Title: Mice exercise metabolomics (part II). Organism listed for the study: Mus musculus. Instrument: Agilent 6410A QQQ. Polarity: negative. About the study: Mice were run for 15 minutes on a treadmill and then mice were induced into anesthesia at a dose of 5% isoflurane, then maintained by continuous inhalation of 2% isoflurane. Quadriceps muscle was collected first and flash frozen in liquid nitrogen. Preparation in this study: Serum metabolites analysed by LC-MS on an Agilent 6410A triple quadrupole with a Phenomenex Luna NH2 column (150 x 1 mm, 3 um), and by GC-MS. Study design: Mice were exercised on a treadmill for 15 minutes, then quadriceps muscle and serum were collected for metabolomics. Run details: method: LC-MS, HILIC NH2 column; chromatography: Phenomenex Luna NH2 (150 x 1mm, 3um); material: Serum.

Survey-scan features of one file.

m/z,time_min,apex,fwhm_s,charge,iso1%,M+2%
285.107,18.37,3.5e3,105,-,-,-
165.029,18.41,5.8e3,9,-,-,-
210.938,18.41,2.6e3,18,-,-,-
209.016,18.42,4.6e3,9,1,11,-
328.055,18.49,2.8e3,9,-,-,-
199.007,18.59,2.5e3,6,-,-,-
253.030,18.67,2.7e3,41,-,-,-
479.308,18.77,5.9e3,14,-,-,-
194.915,18.79,6.5e3,40,-,-,-
419.095,18.86,3.1e3,13,-,-,-
234.931,18.89,5.6e3,140,-,-,-
288.927,18.89,2.9e3,13,-,-,-
193.065,18.89,2.8e3,9,-,-,-
233.052,18.92,2.5e3,12,-,-,-
288.918,18.97,3.4e3,28,-,-,-
286.920,19.01,7.2e3,279,-,-,-
225.013,19.04,6.3e3,9,1,16,-
165.032,19.09,2.7e3,82,-,-,-
210.939,19.12,2.9e3,25,-,-,-
186.982,19.14,5.3e3,256,-,-,-
253.032,19.16,2.6e3,8,-,-,-
191.030,19.16,2.5e3,36,-,-,-
165.034,19.17,2.7e3,18,-,-,-
288.925,19.27,3.3e3,7,-,-,-
253.030,19.31,3.2e3,65,-,-,-
194.937,19.36,7.1e3,11,-,-,-
242.003,19.41,5.2e3,7,-,-,-
285.057,19.46,2.9e3,11,-,-,-
233.055,19.46,2.9e3,108,-,-,-
288.927,19.47,3.3e3,10,-,-,-
193.063,19.56,2.5e3,53,-,-,-
195.042,19.57,2.5e3,91,-,-,-
288.919,19.69,3.4e3,8,-,-,-
194.937,19.77,7.3e3,12,-,-,-
194.914,19.79,5.9e3,8,-,-,-
288.927,19.79,3.0e3,17,-,-,-
208.943,19.84,6.5e3,638,-,-,-
233.056,19.86,3.0e3,33,-,-,-
285.108,19.89,3.5e3,17,-,-,-
288.933,19.91,2.6e3,11,-,-,-
214.923,19.92,3.6e3,312,-,-,-
194.939,19.96,8.0e3,8,-,-,-
210.938,20.06,3.7e3,112,-,-,-
248.981,20.12,2.7e3,48,-,-,-
253.028,20.22,2.9e3,15,-,-,-
196.914,20.22,2.8e3,80,-,-,-
194.942,20.31,8.1e3,18,-,-,-
233.052,20.34,2.6e3,16,-,-,-
210.941,20.42,2.8e3,11,-,-,-
177.047,20.42,2.5e3,122,-,-,-
285.058,20.46,2.9e3,11,-,-,-
194.939,20.49,7.9e3,11,-,-,-
535.090,20.52,5.0e3,12,2,46,-
285.106,20.61,3.4e3,48,-,-,-
138.945,20.67,2.5e3,241,-,-,-
233.056,20.76,2.7e3,19,-,-,-
294.898,20.91,4.9e3,218,-,-,-
355.008,20.91,2.5e3,9,-,-,-
443.513,20.92,9.4e3,10,2,35,-
339.085,20.92,4.8e3,11,1,19,-
435.015,20.92,3.5e3,8,2,45,-
301.348,20.92,2.8e3,6,3,31,-
422.536,20.94,7.4e4,9,2,28,-
433.525,20.94,3.2e4,11,2,30,-
281.358,20.94,1.1e4,10,3,31,-
441.509,20.94,9.8e3,11,2,30,-
434.520,20.94,9.2e3,11,-,-,-
463.510,20.94,8.7e3,12,2,43,-
307.351,20.94,5.3e3,11,-,-,-
444.515,20.94,4.6e3,9,2,28,-
255.241,20.94,4.1e3,40,-,-,-
134.055,20.94,4.1e3,11,-,-,-
333.342,20.94,3.3e3,9,3,40,-
357.091,20.94,2.8e3,12,-,-,-
253.028,20.96,3.2e3,42,-,-,-
194.942,21.01,8.5e3,50,-,-,-
196.912,21.01,2.5e3,7,-,-,-
285.057,21.07,3.2e3,54,-,-,-
311.910,21.22,3.4e3,235,-,-,-
210.939,21.22,3.3e3,54,-,-,-
176.937,21.31,3.0e3,192,-,-,-
196.915,21.32,2.8e3,65,-,-,-
259.930,21.36,2.7e3,107,-,-,-
116.970,21.39,6.2e3,616,-,-,-
413.869,21.46,3.0e3,47,-,-,-
255.241,21.47,3.9e3,160,-,-,-
134.981,21.61,2.7e3,401,-,-,-
194.944,21.62,9.0e3,31,-,-,-
255.244,21.62,3.4e3,8,1,22,-
285.057,21.67,3.4e3,20,-,-,-
257.933,21.69,3.6e3,135,-,-,-
176.941,21.69,3.5e3,22,-,-,-
338.905,21.87,9.5e3,123,-,-,-
233.056,21.91,2.7e3,7,-,-,-
134.981,21.92,2.6e3,157,-,-,-
257.934,21.94,3.5e3,5,-,-,-
210.937,22.04,3.0e3,15,-,-,-
210.940,22.24,2.6e3,16,-,-,-
285.109,22.29,3.1e3,9,-,-,-
196.914,22.44,3.3e3,16,-,-,-
210.937,22.47,2.9e3,103,-,-,-
413.871,22.49,3.2e3,36,-,-,-
311.910,22.49,3.0e3,50,-,-,-
415.882,22.51,3.7e3,135,-,-,-
580.820,22.72,3.0e3,319,-,-,-
254.915,22.72,2.8e3,185,-,-,-
415.884,22.76,4.0e3,17,-,-,-
440.880,22.82,8.1e3,332,-,-,-
500.846,22.84,5.1e3,262,-,-,-
318.896,22.86,4.2e3,201,-,-,-
509.736,22.86,2.7e3,14,3,53,-
765.104,22.87,4.0e3,14,2,66,-
441.880,22.92,2.9e3,286,-,-,-
234.931,22.94,5.9e3,297,-,-,-
638.789,22.94,3.1e3,323,-,-,-
335.910,22.99,1.6e4,379,-,-,-
499.850,22.99,2.5e3,275,-,-,-
520.855,23.02,2.9e3,272,-,-,-
395.876,23.06,1.0e4,384,-,-,-
517.859,23.07,4.5e3,309,-,-,-
194.945,23.16,9.3e3,173,-,-,-
257.933,23.16,4.6e3,286,-,-,-
455.843,23.16,2.6e3,342,-,-,-
518.856,23.21,9.4e3,320,1,43,-
579.822,23.21,4.0e3,320,-,-,-
439.884,23.21,4.0e3,248,-,-,-
258.930,23.22,1.5e4,440,-,-,-
577.826,23.26,3.8e3,316,-,-,-
259.930,23.26,3.4e3,298,-,-,-
196.916,23.32,2.6e3,41,-,-,-
380.913,23.34,3.1e3,319,-,-,-
260.928,23.37,2.6e3,219,-,-,-
415.882,23.41,4.0e3,224,-,-,-
274.889,23.42,7.2e3,276,-,-,-
397.873,23.44,1.3e4,388,-,-,-
176.939,23.44,3.1e3,76,-,-,-
210.934,23.44,2.7e3,13,-,-,-
177.048,23.51,3.0e3,169,-,-,-
336.907,23.54,6.3e4,385,-,-,-
413.871,23.57,3.4e3,56,-,-,-
656.798,23.62,3.8e3,320,-,-,-
536.814,23.64,4.2e3,369,-,-,-
337.906,23.74,1.5e4,385,-,-,-
476.847,23.77,8.5e3,345,-,-,-
196.913,23.77,2.9e3,28,-,-,-
338.905,23.79,1.2e4,291,-,-,-
186.982,23.81,7.3e3,506,1,14,-
233.054,23.81,3.2e3,111,-,-,-
357.003,23.81,2.9e3,349,-,-,-
193.063,23.82,2.6e3,154,-,-,-
208.077,23.84,5.3e3,608,-,-,-
173.966,23.89,1.7e4,420,-,-,-
253.029,23.91,4.1e3,35,-,-,-
416.881,23.92,3.2e3,343,-,-,-
138.945,23.92,2.6e3,86,-,-,-
477.847,23.94,2.7e3,331,-,-,-
457.839,23.97,4.0e3,340,-,-,-
413.868,23.97,3.2e3,18,-,-,-
196.917,23.97,2.7e3,15,-,-,-
413.876,24.02,3.1e3,12,-,-,-
456.839,24.07,1.0e4,374,-,-,-
398.871,24.07,9.7e3,376,-,-,-
137.945,24.07,3.3e3,485,-,-,-
233.055,24.07,2.8e3,11,-,-,-
234.931,24.14,5.6e3,20,-,-,-
475.849,24.19,1.1e4,378,-,-,-
578.822,24.19,8.4e3,325,-,-,-
318.896,24.22,4.2e3,60,-,-,-
168.971,24.24,2.9e3,252,-,-,-
414.882,24.31,1.2e4,383,-,-,-
196.914,24.31,2.7e3,17,-,-,-
396.873,24.36,4.1e4,388,-,-,-
255.242,24.36,3.2e3,26,-,-,-
285.106,24.37,4.2e3,151,-,-,-
233.052,24.37,3.1e3,7,-,-,-
193.063,24.41,2.9e3,17,-,-,-
210.938,24.49,2.8e3,34,-,-,-
196.915,24.57,2.8e3,32,-,-,-
413.871,24.66,3.5e3,26,-,-,-
458.838,24.67,3.1e3,340,-,-,-
474.849,24.71,3.0e4,382,-,-,-
534.816,24.72,1.2e4,388,-,-,-
193.063,24.76,2.6e3,18,-,-,-
311.910,24.77,3.6e3,127,-,-,-
233.055,24.81,3.4e3,103,-,-,-
234.931,24.86,5.9e3,36,-,-,-
473.853,24.89,7.9e3,368,-,-,-
354.865,24.89,2.6e3,373,-,-,-
413.872,24.92,3.4e3,15,-,-,-
371.876,25.10,3.2e3,416,-,-,-
318.897,25.14,4.0e3,107,-,-,-
254.915,25.20,3.3e3,229,-,-,-
210.938,25.24,2.9e3,28,-,-,-
156.955,25.25,8.9e3,580,-,-,-
193.064,25.45,2.9e3,62,-,-,-
413.877,25.52,3.3e3,8,-,-,-
412.833,25.57,7.9e3,422,-,-,-
413.867,25.57,3.1e3,21,-,-,-
196.915,25.64,2.8e3,74,-,-,-
138.949,25.67,2.6e3,15,-,-,-
535.815,25.69,5.2e3,361,-,-,-
176.939,25.79,3.0e3,162,-,-,-
413.882,25.82,3.0e3,12,-,-,-
533.819,25.84,3.1e3,342,-,-,-
552.825,25.90,4.8e3,342,-,-,-
168.972,25.90,2.7e3,152,-,-,-
353.866,26.07,2.7e3,235,-,-,-
594.783,26.09,3.2e3,339,-,-,-
490.809,26.09,3.1e3,468,-,-,-
138.946,26.15,2.6e3,102,-,-,-
214.923,26.19,3.7e3,279,-,-,-
413.871,26.20,2.9e3,9,-,-,-
195.042,26.30,2.6e3,86,-,-,-
233.055,26.37,3.1e3,26,-,-,-
413.831,26.39,2.7e3,11,-,-,-
274.890,26.52,7.2e3,177,-,-,-
210.938,26.54,2.6e3,20,-,-,-
312.909,26.57,4.0e3,465,-,-,-
293.900,26.59,8.3e3,468,-,-,-
430.843,26.59,4.8e3,452,-,-,-
312.995,26.59,4.0e3,270,-,-,-
311.911,26.59,3.9e3,116,-,-,-
154.956,26.60,9.6e4,606,-,-,-
352.866,26.60,1.0e4,468,-,-,-
172.966,26.62,1.6e5,626,-,-,-
370.877,26.62,1.3e4,469,1,25,24
234.932,26.62,6.3e3,135,-,-,-
292.900,26.64,3.8e4,483,-,-,-
136.945,26.64,2.5e4,589,-,-,-
155.955,26.64,1.1e4,558,-,-,-
310.910,26.67,1.8e4,484,-,-,-
294.898,26.67,7.7e3,334,1,13,12
174.964,26.69,1.4e4,647,-,-,-
233.933,26.69,7.8e3,563,-,-,-
285.057,26.69,5.5e3,495,1,23,-
232.933,26.72,4.7e4,596,-,-,-
173.966,26.72,1.8e4,206,-,-,-
196.915,26.75,3.2e3,46,-,-,-
253.030,26.84,4.5e3,238,-,-,-
416.278,26.84,3.2e3,68,-,-,-
607.388,26.85,2.8e3,59,-,-,-
449.297,26.89,4.8e3,53,1,30,-
345.022,26.89,2.8e3,107,-,-,-
331.004,26.90,3.4e3,46,-,-,-
380.985,26.90,2.9e3,8,-,-,-
444.982,26.90,2.7e3,9,-,-,-
433.304,26.95,7.6e3,50,-,-,-
174.068,26.95,3.6e3,182,-,-,-
390.262,26.95,2.7e3,45,-,-,-
461.295,26.95,2.6e3,38,-,-,-
265.158,26.99,2.0e4,8,1,16,8
227.212,26.99,6.8e3,11,1,11,-
248.983,27.00,3.4e4,18,1,4,-
241.227,27.00,3.9e3,9,-,-,-
253.227,27.00,3.3e3,11,-,-,-
255.243,27.02,2.7e4,10,1,17,-
581.374,27.02,3.5e3,44,-,-,-
281.258,27.04,9.1e3,8,1,18,-
293.189,27.04,8.5e3,11,1,20,-
473.293,27.04,4.9e3,11,1,32,-
351.229,27.04,3.6e3,9,1,21,-
447.280,27.04,3.2e3,77,-,-,-
337.213,27.04,2.5e3,18,-,-,-
307.207,27.05,4.5e3,8,-,-,-
269.257,27.05,3.6e3,8,-,-,-
283.274,27.07,1.5e4,13,1,20,-
325.194,27.07,3.1e3,15,1,27,-
197.004,27.14,2.8e3,125,-,-,-
193.064,27.20,3.9e3,95,-,-,-
275.121,27.22,2.7e3,50,-,-,-
208.079,27.25,6.5e3,353,-,-,-
247.063,27.27,2.8e3,29,-,-,-
233.056,27.34,3.1e3,72,-,-,-
341.121,27.40,4.2e3,115,-,-,-
194.945,27.45,4.7e3,45,-,-,-
171.148,27.47,2.8e3,49,-,-,-
194.914,27.69,5.7e3,166,-,-,-
208.943,27.90,3.5e3,156,-,-,-
233.059,27.92,2.8e3,8,-,-,-
247.063,28.02,3.1e3,26,-,-,-
275.123,28.10,2.5e3,31,-,-,-
194.943,28.24,4.1e3,72,-,-,-
285.109,28.35,5.9e3,164,-,-,-
177.051,28.39,3.6e3,217,-,-,-
421.017,28.42,2.9e3,53,-,-,-
253.030,28.49,2.8e3,105,-,-,-
419.020,28.57,6.6e3,56,-,-,-
256.245,28.57,4.1e3,156,-,-,-
209.078,28.59,2.7e3,239,-,-,-
171.147,28.89,4.5e3,82,-,-,-
207.078,28.97,3.5e4,488,-,-,-
275.121,29.10,2.6e3,18,-,-,-
176.054,29.17,8.3e3,439,-,-,-
175.052,29.22,6.0e4,559,-,-,-
247.064,29.30,2.8e3,19,-,-,-
194.943,29.32,3.9e3,61,-,-,-
341.123,29.34,2.8e3,16,-,-,-
247.062,29.40,2.9e3,20,-,-,-
341.123,29.52,2.7e3,20,-,-,-
233.055,29.54,3.6e3,99,-,-,-
193.064,29.65,4.7e3,158,-,-,-
307.201,29.67,2.8e3,75,-,-,-
391.207,29.74,2.6e3,49,-,-,-
115.084,29.84,2.5e3,120,-,-,-
157.131,29.85,6.5e3,160,-,-,-
341.127,29.87,2.6e3,18,-,-,-
129.099,29.90,2.9e3,122,-,-,-
171.146,29.94,5.6e3,77,-,-,-
253.225,29.94,3.2e3,101,-,-,-
143.115,29.95,4.3e3,155,-,-,-
247.064,29.95,3.2e3,28,-,-,-
61.995,30.17,3.3e3,145,-,-,-
247.060,30.17,2.8e3,5,-,-,-
155.076,30.22,2.6e3,6,-,-,-
207.081,30.25,3.4e4,5,-,-,-
285.059,30.25,3.3e3,5,-,-,-
175.055,30.27,6.1e4,5,1,13,-
155.959,30.27,2.5e3,5,-,-,-
154.959,30.29,2.0e4,5,-,-,-
255.244,30.29,1.9e4,8,1,18,-
283.276,30.29,1.0e4,5,-,-,-
248.985,30.29,7.7e3,5,-,-,-
265.160,30.29,7.3e3,5,-,-,-
281.260,30.29,4.6e3,8,1,26,-
307.201,30.29,2.7e3,36,-,-,-
253.035,30.29,2.6e3,4,-,-,-
193.066,30.30,5.1e3,8,-,-,-
59.023,30.30,4.6e3,5,-,-,-
129.103,30.30,2.8e3,5,-,-,-
227.212,30.32,4.9e3,8,1,13,-
232.932,30.35,6.0e3,78,-,-,-
241.116,30.35,2.6e3,9,-,-,-
293.189,30.37,4.3e3,10,-,-,-
129.099,30.39,3.3e3,39,-,-,-
336.906,30.40,2.5e3,38,-,-,-
186.980,30.42,3.0e3,23,-,-,-
174.964,30.44,3.2e3,185,-,-,-
255.241,30.45,2.0e4,20,-,-,-
247.064,30.55,3.1e3,69,-,-,-
194.914,30.57,3.2e3,100,-,-,-
253.030,30.59,2.9e3,18,-,-,-
241.225,30.62,3.5e3,20,-,-,-
269.252,30.62,2.7e3,50,-,-,-
293.186,30.69,4.3e3,154,-,-,-
233.055,30.69,4.1e3,42,-,-,-
256.243,30.69,3.9e3,23,-,-,-
241.225,30.74,3.7e3,53,-,-,-
233.056,30.80,4.0e3,17,-,-,-
285.109,31.02,7.0e3,62,-,-,-
186.981,31.09,2.6e3,80,-,-,-
417.081,31.10,2.5e3,266,-,-,-
177.050,31.25,3.4e3,93,-,-,-
256.244,31.35,4.4e3,118,-,-,-
155.078,31.35,2.8e3,152,-,-,-
284.275,31.47,2.7e3,178,-,-,-
269.254,31.50,2.9e3,168,-,-,-
473.283,31.64,2.5e3,43,-,-,-
307.201,31.72,2.7e3,63,-,-,-
247.063,31.94,3.2e3,60,-,-,-
333.165,32.00,2.6e3,99,-,-,-
407.205,32.09,2.5e3,137,-,-,-
194.938,32.10,3.1e3,8,-,-,-
209.077,32.10,2.6e3,76,-,-,-
193.061,32.22,4.4e3,7,-,-,-
194.944,32.25,2.8e3,39,-,-,-
177.052,32.32,3.1e3,8,-,-,-
171.144,32.42,5.9e3,17,-,-,-
177.049,32.45,3.5e3,36,-,-,-
247.062,32.62,3.1e3,10,-,-,-
281.256,32.74,5.4e3,196,-,-,-
271.104,32.87,2.6e3,7,-,-,-
247.063,32.92,2.9e3,10,-,-,-
473.283,32.94,2.5e3,53,-,-,-
241.118,33.00,2.5e3,35,-,-,-
389.197,33.05,2.5e3,222,-,-,-
177.052,33.07,2.9e3,9,-,-,-
271.108,33.12,2.6e3,42,-,-,-
129.098,33.34,4.1e3,172,-,-,-
194.940,33.34,2.9e3,9,-,-,-
317.168,33.47,2.6e3,17,-,-,-
333.165,33.50,3.2e3,97,-,-,-
281.258,33.65,4.9e3,9,-,-,-
248.982,33.67,9.3e3,7,-,-,-
247.064,33.79,3.4e3,69,-,-,-
333.163,33.89,2.7e3,10,-,-,-
194.944,33.94,3.1e3,43,-,-,-
269.255,33.95,2.7e3,8,-,-,-
227.207,34.00,4.5e3,9,-,-,-
284.275,34.09,2.5e3,51,-,-,-
317.163,34.12,2.8e3,9,-,-,-
269.252,34.14,2.7e3,37,-,-,-
155.078,34.14,2.6e3,45,-,-,-
247.066,34.15,2.9e3,7,-,-,-
177.050,34.19,3.2e3,70,-,-,-
194.944,34.25,2.6e3,31,-,-,-
373.195,34.27,2.5e3,34,-,-,-
269.251,34.37,2.7e3,13,-,-,-
269.254,34.52,2.8e3,14,-,-,-
271.104,34.80,2.5e3,9,-,-,-
